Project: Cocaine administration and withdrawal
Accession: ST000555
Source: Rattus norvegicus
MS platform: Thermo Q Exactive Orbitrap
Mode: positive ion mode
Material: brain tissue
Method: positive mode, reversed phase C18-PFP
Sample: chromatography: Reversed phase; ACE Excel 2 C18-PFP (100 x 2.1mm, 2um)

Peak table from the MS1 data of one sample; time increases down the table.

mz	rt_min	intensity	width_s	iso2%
940.9	2.92	4.4e4	1	-
887.8	2.92	3.6e4	2	-
459.8	2.92	3.6e4	2	-
778.3	2.92	3.2e4	3	-
440.8	2.93	1.4e5	2	-
977.8	2.93	4.9e4	3	-
982.7	2.93	4.9e4	3	-
973.8	2.93	1.3e5	2	-
953.3	2.93	9.6e4	3	-
726.9	2.93	9.0e4	2	-
750.4	2.93	7.8e4	2	-
690.0	2.93	7.5e4	2	-
772.3	2.93	7.3e4	2	-
749.5	2.93	7.0e4	5	-
865.0	2.93	6.7e4	3	-
969.9	2.93	6.3e4	3	-
908.7	2.93	5.9e4	3	-
615.0	2.93	5.8e4	4	-
985.8	2.93	5.7e4	3	-
863.0	2.93	4.3e4	3	-
947.1	2.93	3.8e4	3	-
716.2	2.93	3.8e4	5	-
727.3	2.94	1.1e5	4	-
790.1	2.94	8.7e4	2	-
642.7	2.94	8.3e4	2	-
811.7	2.94	8.0e4	8	-
567.1	2.94	8.0e4	4	-
734.0	2.94	7.2e4	6	-
918.9	2.94	6.6e4	3	-
820.4	2.94	6.5e4	4	-
687.0	2.94	6.4e4	7	-
883.5	2.94	6.2e4	2	-
142.2	2.94	6.0e4	2	-
938.6	2.94	6.0e4	3	-
906.7	2.94	5.6e4	3	-
307.3	2.94	5.6e4	2	-
657.2	2.94	5.4e4	7	-
647.7	2.94	5.1e4	4	-
863.4	2.94	4.1e4	5	-
963.4	2.94	3.8e4	3	-
657.8	2.94	3.8e4	5	-
929.6	2.94	3.8e4	3	-
975.9	2.94	3.7e4	2	-
781.8	2.94	3.7e4	5	-
765.5	2.94	3.7e4	3	-
991.3	2.94	3.5e4	5	-
874.7	2.94	3.5e4	3	-
552.6	2.94	3.0e4	2	-
705.5	2.94	1.4e5	2	-
934.7	2.94	1.2e5	2	-
933.9	2.94	8.7e4	2	-
875.4	2.94	8.0e4	2	-
888.5	2.94	7.4e4	2	-
784.6	2.94	7.3e4	4	-
762.0	2.94	6.7e4	2	-
233.2	2.94	6.2e4	2	-
950.8	2.94	5.9e4	2	-
736.9	2.94	5.7e4	5	-
955.2	2.94	5.6e4	3	-
732.7	2.94	5.3e4	2	-
415.3	2.94	5.0e4	3	-
761.2	2.94	4.9e4	3	-
280.1	2.94	4.7e4	3	-
649.4	2.94	4.5e4	3	-
250.1	2.94	4.2e4	2	-
437.5	2.94	3.9e4	2	-
839.7	2.94	3.8e4	5	-
660.7	2.94	3.6e4	4	-
502.3	2.94	3.6e4	3	-
903.4	2.94	3.4e4	3	-
503.3	2.94	3.4e4	3	-
835.8	2.94	3.0e4	2	-
882.8	2.95	1.2e5	3	-
941.8	2.95	9.6e4	2	-
890.6	2.95	9.4e4	4	-
713.0	2.95	8.7e4	5	-
893.4	2.95	7.0e4	3	-
648.7	2.95	6.0e4	4	-
529.7	2.95	6.0e4	3	-
958.3	2.95	5.6e4	1	-
263.2	2.95	5.6e4	3	-
751.4	2.95	5.2e4	3	-
563.7	2.95	4.9e4	4	-
871.5	2.95	4.8e4	3	-
880.7	2.95	4.6e4	5	-
904.4	2.95	4.6e4	2	-
719.4	2.95	4.4e4	2	-
736.3	2.95	4.4e4	3	-
680.8	2.95	4.2e4	3	-
620.4	2.95	4.0e4	3	-
947.7	2.95	3.9e4	2	-
520.1	2.95	3.3e4	4	-
764.4	2.95	3.2e4	4	-
897.3	2.95	3.0e4	5	-
783.9	2.96	1.4e5	4	-
651.4	2.96	1.1e5	2	-
752.5	2.96	1.0e5	3	-
846.0	2.96	1.0e5	3	-
938.2	2.96	8.4e4	2	-
664.8	2.96	7.1e4	3	-
